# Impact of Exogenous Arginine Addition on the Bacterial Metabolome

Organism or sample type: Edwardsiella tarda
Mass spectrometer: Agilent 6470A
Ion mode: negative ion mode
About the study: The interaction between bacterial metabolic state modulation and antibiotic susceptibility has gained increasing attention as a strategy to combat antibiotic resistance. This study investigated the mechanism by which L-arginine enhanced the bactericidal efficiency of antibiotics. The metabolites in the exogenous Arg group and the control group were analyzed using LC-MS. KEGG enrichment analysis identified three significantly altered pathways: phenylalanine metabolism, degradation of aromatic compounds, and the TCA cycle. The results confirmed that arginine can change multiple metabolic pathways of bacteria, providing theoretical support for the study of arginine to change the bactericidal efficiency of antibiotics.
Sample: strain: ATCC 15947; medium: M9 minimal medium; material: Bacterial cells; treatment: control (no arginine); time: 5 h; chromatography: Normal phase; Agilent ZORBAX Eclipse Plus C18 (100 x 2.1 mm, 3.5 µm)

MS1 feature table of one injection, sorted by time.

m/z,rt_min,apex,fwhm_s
331.152,6.66,1.2e6,3
310.072,6.66,8.8e5,4
599.037,6.66,6.7e5,11
311.092,6.66,5.6e5,3
326.903,6.67,5.3e5,8
369.980,6.68,2.1e6,4
456.017,6.68,1.2e6,5
255.079,6.68,1.0e6,2
543.027,6.68,8.6e5,25
557.005,6.68,5.9e5,4
253.087,6.69,2.6e6,5
321.074,6.69,9.2e5,4
211.133,6.69,8.3e5,4
555.008,6.70,1.6e6,44
535.001,6.70,9.7e5,40
394.976,6.70,9.3e5,12
547.001,6.70,8.2e5,26
309.113,6.70,7.6e5,4
450.982,6.70,7.0e5,34
528.991,6.70,6.3e5,28
484.985,6.70,6.0e5,27
304.914,6.70,5.3e5,3
361.163,6.71,4.8e6,4
221.154,6.71,3.5e6,4
220.146,6.71,1.9e6,4
529.011,6.71,1.2e6,66
429.150,6.71,1.0e6,3
311.056,6.71,8.0e5,4
581.026,6.71,7.9e5,31
597.058,6.71,6.6e5,10
187.133,6.72,3.9e6,4
195.138,6.72,3.6e6,4
307.116,6.72,1.9e6,4
255.121,6.72,1.7e6,4
213.066,6.72,1.5e6,4
447.166,6.72,1.3e6,4
197.002,6.73,5.5e5,8
601.032,6.74,1.3e6,35
368.184,6.74,1.2e6,4
599.014,6.74,5.9e5,28
431.197,6.75,1.5e6,4
567.008,6.75,8.6e5,30
651.028,6.75,7.1e5,28
647.054,6.75,6.0e5,4
570.999,6.75,6.0e5,27
494.988,6.75,5.5e5,27
530.988,6.75,5.4e5,11
394.890,6.75,5.2e5,70
587.014,6.76,1.2e6,43
629.026,6.76,1.1e6,29
333.129,6.76,6.7e5,2
265.142,6.77,3.1e6,4
495.236,6.77,1.6e6,10
619.021,6.77,1.0e6,32
200.011,6.77,9.8e5,3
170.943,6.77,8.1e5,82
165.055,6.77,6.0e5,2
679.022,6.77,5.4e5,27
459.202,6.78,3.3e6,4
210.076,6.78,1.3e6,4
251.165,6.78,1.0e6,4
572.996,6.78,7.1e5,24
558.119,6.78,6.8e5,2
474.982,6.78,5.6e5,30
384.166,6.79,9.2e5,4
562.994,6.80,4.8e5,7
242.176,6.81,7.9e5,9
336.973,6.81,6.3e5,4
274.885,6.81,5.3e5,52
301.121,6.82,1.9e6,6
320.890,6.82,7.3e5,65
295.152,6.82,7.2e5,3
308.915,6.82,7.2e5,75
219.951,6.82,5.5e5,29
504.991,6.82,5.2e5,21
116.904,6.82,5.0e5,45
227.165,6.83,3.2e6,5
395.243,6.83,1.3e6,4
633.038,6.83,8.9e5,28
647.015,6.83,7.0e5,22
571.022,6.83,5.4e5,6
222.999,6.83,4.9e5,28
390.240,6.84,2.4e6,4
600.217,6.84,1.7e6,5
668.205,6.84,8.7e5,8
683.034,6.84,5.3e5,6
270.207,6.85,4.4e6,4
573.038,6.85,5.1e5,13
309.076,6.86,9.3e5,5
368.977,6.87,2.6e6,5
497.252,6.87,1.9e6,5
412.966,6.87,1.5e6,5
362.176,6.87,5.7e5,4
410.860,6.87,5.5e5,51
368.184,6.88,4.9e6,4
436.171,6.88,9.6e5,3
291.160,6.88,8.3e5,4
309.170,6.88,5.7e5,2
258.150,6.91,2.7e6,4
198.931,6.91,2.4e6,147
102.956,6.91,2.2e6,184
431.197,6.91,1.1e6,4
602.233,6.92,2.0e6,4
164.926,6.92,1.1e6,113
113.006,6.92,1.0e6,60
670.220,6.92,9.5e5,4
412.210,6.92,9.3e5,4
309.113,6.92,5.6e5,2
116.950,6.92,4.8e5,40
113.988,6.94,2.0e6,154
249.149,6.94,1.2e6,4
436.254,6.94,1.2e6,103
104.953,6.94,9.6e5,116
114.989,6.94,7.9e5,106
112.980,6.94,5.4e5,17
232.984,6.95,1.2e6,5
187.133,6.95,6.8e5,4
129.018,6.95,5.6e5,115
478.257,6.96,1.4e6,5
215.165,6.96,1.0e6,4
503.203,6.97,2.8e6,9
267.196,6.97,1.7e6,7
267.102,6.97,1.7e6,5
421.101,6.97,1.6e6,6
443.082,6.97,1.4e6,5
511.071,6.97,6.5e5,4
335.090,6.97,5.7e5,3
571.190,6.98,6.6e5,10
307.097,6.98,5.0e5,4
178.948,6.98,4.9e5,79
103.919,6.98,4.8e5,48
435.251,6.99,4.4e6,132
339.156,6.99,6.3e5,3
562.993,6.99,4.8e5,10
283.191,7.00,4.6e6,5
306.919,7.00,2.1e6,98
351.179,7.00,1.6e6,5
345.031,7.00,1.4e6,4
183.102,7.00,9.6e5,4
348.218,7.00,6.3e5,2
240.928,7.00,5.8e5,69
283.110,7.01,2.0e6,5
277.142,7.01,7.0e5,3
287.222,7.03,2.9e6,4
238.931,7.03,1.7e6,111
266.919,7.03,8.6e5,84
402.893,7.03,7.2e5,78
261.128,7.03,6.4e5,4
112.979,7.03,6.1e5,4
355.210,7.04,7.4e5,3
337.133,7.04,7.2e5,4
301.121,7.05,2.2e6,7
269.212,7.05,1.4e6,10
510.986,7.05,5.6e5,4
257.176,7.06,3.3e6,4
505.218,7.06,2.7e6,10
573.206,7.06,7.7e5,5
311.129,7.06,7.2e5,5
451.283,7.07,2.6e6,16
279.157,7.07,1.4e6,4
222.077,7.07,1.1e6,4
378.918,7.08,4.0e6,110
374.906,7.08,1.2e6,84
311.186,7.08,4.9e5,2
249.113,7.09,2.3e6,4
453.226,7.10,4.1e6,11
213.149,7.11,3.7e6,4
281.137,7.11,1.6e6,4
334.906,7.11,8.6e5,83
339.156,7.11,6.2e5,5
521.213,7.11,5.4e5,11
480.273,7.12,9.8e5,11
251.201,7.12,6.2e5,3
295.191,7.12,5.4e5,4
241.180,7.13,1.3e6,5
543.296,7.13,1.2e6,4
317.951,7.13,1.2e6,105
304.914,7.13,7.0e5,64
267.233,7.13,6.5e5,104
510.881,7.13,5.1e5,84
313.078,7.14,1.0e6,5
243.196,7.14,5.1e5,7
113.008,7.16,7.8e5,8
396.242,7.16,5.3e5,2
421.236,7.17,1.8e6,127
287.121,7.17,9.1e5,5
175.958,7.17,7.3e5,98
146.996,7.17,7.0e5,95
453.926,7.17,5.1e5,80
468.273,7.17,1.3e6,4
208.097,7.17,9.9e5,4
327.217,7.19,1.0e6,4
263.144,7.21,6.2e5,5
337.118,7.21,5.5e5,5
418.973,7.22,1.2e6,5
462.964,7.22,7.9e5,5
112.979,7.24,5.0e5,3
288.085,7.25,1.7e6,4
277.180,7.25,1.4e6,4
334.090,7.25,1.3e6,4
356.072,7.25,1.3e6,4
463.094,7.25,6.2e5,20
345.168,7.25,6.1e5,3
424.060,7.25,5.0e5,3
599.258,7.26,4.0e6,16
115.821,7.26,1.2e6,18
339.166,7.26,1.0e6,41
463.332,7.26,5.1e5,12
115.823,7.26,4.9e5,16
295.264,7.27,4.1e6,19
521.241,7.27,7.5e5,16
463.467,7.27,6.9e5,10
668.249,7.27,5.8e5,16
478.257,7.27,5.0e5,10
282.981,7.28,6.2e5,5
112.963,7.29,8.5e5,10
185.077,7.29,6.0e5,4
112.980,7.30,5.3e5,2
600.261,7.31,1.1e6,17
466.291,7.31,7.4e5,18
532.273,7.32,3.8e6,18
667.246,7.32,1.9e6,18
492.273,7.32,1.8e6,13
656.885,7.32,1.1e6,100
296.267,7.32,8.6e5,17
735.234,7.32,8.4e5,16
442.893,7.33,7.4e5,98
160.976,7.34,2.4e6,132
112.980,7.34,5.7e5,23
482.288,7.35,3.1e6,6
247.170,7.35,1.3e6,4
463.109,7.35,5.1e5,10
277.144,7.36,1.7e6,6
173.925,7.36,1.2e6,81
239.067,7.36,1.1e6,4
145.922,7.36,5.5e5,70
550.276,7.36,5.1e5,4
115.923,7.36,4.9e5,40
446.905,7.37,2.4e6,106
520.910,7.38,3.3e6,104
588.897,7.38,2.3e6,102
514.893,7.38,1.6e6,104
438.234,7.38,1.4e6,11
329.175,7.38,1.3e6,4
271.191,7.38,1.2e6,4
387.286,7.38,6.6e5,4
650.868,7.38,6.4e5,85
310.931,7.39,4.9e6,128
144.922,7.39,4.6e6,74
132.867,7.39,1.5e6,70
134.864,7.39,9.7e5,70
505.218,7.39,8.7e5,6
293.173,7.39,5.0e5,4
136.862,7.39,4.8e5,59
265.148,7.40,5.5e5,8
494.288,7.41,1.1e6,5
432.333,7.41,6.4e5,9
505.280,7.41,5.7e5,56
215.165,7.43,2.4e6,4
532.190,7.43,1.4e6,5
283.152,7.43,8.3e5,4
600.178,7.43,8.1e5,5
330.762,7.43,5.6e5,4
328.764,7.43,5.6e5,4
199.169,7.44,2.0e6,5
362.940,7.44,7.5e5,98
138.018,7.44,4.8e5,84
267.196,7.45,1.2e6,4
439.247,7.45,8.5e5,5
300.254,7.46,1.7e6,4
582.880,7.46,1.1e6,100
368.241,7.46,5.6e5,4
116.920,7.47,5.0e6,164
385.938,7.49,7.3e5,94
427.210,7.51,1.3e6,5
724.873,7.51,6.0e5,85
463.246,7.52,1.0e6,13
311.222,7.52,9.1e5,7
337.199,7.55,5.3e5,5
329.175,7.56,1.5e6,4
584.283,7.56,1.0e6,5
269.154,7.57,1.4e6,4
373.045,7.57,5.4e5,4
115.942,7.57,5.0e5,46
552.219,7.58,3.7e6,5
574.201,7.58,8.4e5,5
284.223,7.58,6.6e5,4
450.272,7.58,5.9e5,5
642.189,7.59,9.2e5,6
620.207,7.59,6.6e5,5
532.190,7.61,2.7e6,4
600.178,7.61,1.5e6,4
465.262,7.61,8.2e5,11
668.166,7.61,7.9e5,4
454.174,7.61,6.1e5,4
199.169,7.62,1.6e6,4
496.140,7.62,7.5e5,4
440.241,7.65,4.0e6,5
508.228,7.65,6.3e5,5
269.212,7.66,2.2e6,5
300.254,7.66,2.0e6,5
453.262,7.66,1.7e6,13
368.241,7.66,6.5e5,4
112.962,7.67,9.5e5,10
256.191,7.68,2.2e6,4
113.008,7.68,5.9e5,4
423.250,7.68,5.5e5,6
324.178,7.68,5.1e5,4
626.194,7.69,3.9e6,4
694.182,7.69,2.0e6,4
522.156,7.69,1.8e6,4
105.558,7.69,1.6e6,4
480.190,7.69,1.5e6,4
762.170,7.69,8.5e5,4
105.560,7.69,7.5e5,4
620.177,7.69,6.8e5,4
552.189,7.69,6.6e5,4
548.177,7.69,6.0e5,4
845.471,7.69,5.8e5,3
427.209,7.72,1.3e6,5
478.257,7.72,6.4e5,5
479.016,7.72,5.6e5,4
584.284,7.73,2.4e6,4
368.147,7.74,1.1e6,4
384.143,7.74,8.5e5,4
241.180,7.74,7.9e5,4
285.207,7.74,6.9e5,5
158.977,7.77,2.3e6,189
165.040,7.77,1.8e6,4
452.286,7.78,5.3e5,16
337.132,7.79,1.1e6,4
339.215,7.80,1.5e6,6
271.228,7.81,5.0e6,7
451.282,7.83,2.3e6,16
521.213,7.83,1.2e6,5
478.218,7.83,5.3e5,4
410.231,7.84,3.5e6,4
423.250,7.84,5.7e5,7
435.175,7.85,2.2e6,6
199.169,7.85,2.0e6,6
576.163,7.86,7.7e5,4
105.558,7.87,3.7e6,4
522.156,7.87,3.4e6,4
694.181,7.87,2.9e6,5
480.189,7.87,2.6e6,5
845.471,7.87,2.2e6,3
867.453,7.87,1.6e6,4
105.560,7.87,1.6e6,4
762.169,7.87,1.3e6,5
620.176,7.87,7.1e5,4
935.440,7.87,6.7e5,3
830.157,7.87,6.7e5,5
105.808,7.87,6.6e5,4
424.838,7.87,6.1e5,4
419.650,7.87,5.9e5,4
512.288,7.88,1.1e6,59
552.188,7.88,1.0e6,5
196.037,7.88,8.3e5,5
548.177,7.88,8.2e5,4
574.171,7.88,5.5e5,4
562.149,7.88,4.9e5,4
534.244,7.89,4.7e6,5
602.232,7.89,1.2e6,5
436.247,7.89,7.5e5,2
295.097,7.89,5.6e5,7
670.220,7.90,6.1e5,5
276.160,7.96,1.3e6,4
379.188,7.97,1.2e6,7
436.255,7.98,6.2e5,8
397.138,7.98,3.4e6,7
453.115,7.98,1.0e6,5
294.953,7.98,7.7e5,100
478.257,7.98,7.5e5,5
521.102,7.98,5.2e5,5
385.127,7.99,1.4e6,5
178.962,8.00,9.4e5,98
411.215,8.00,7.2e5,5
416.338,8.01,5.2e5,4
226.965,8.02,1.4e6,115
478.218,8.02,7.7e5,4
339.121,8.02,5.2e5,7
355.116,8.02,5.0e5,7
521.212,8.03,9.1e5,6
323.171,8.08,7.0e5,4
277.166,8.08,5.0e5,4
654.288,8.10,3.2e6,5
518.249,8.10,2.5e6,6
722.275,8.10,9.0e5,4
504.234,8.10,8.3e5,6
654.225,8.10,5.2e5,5
297.152,8.11,4.0e6,11
112.989,8.11,9.9e5,10
401.122,8.11,9.7e5,5
500.239,8.11,4.9e5,5
379.189,8.12,1.4e6,7
477.273,8.12,8.4e5,4
113.007,8.12,7.1e5,4
469.109,8.12,6.0e5,5
417.285,8.12,5.2e5,6
539.273,8.12,5.2e5,5
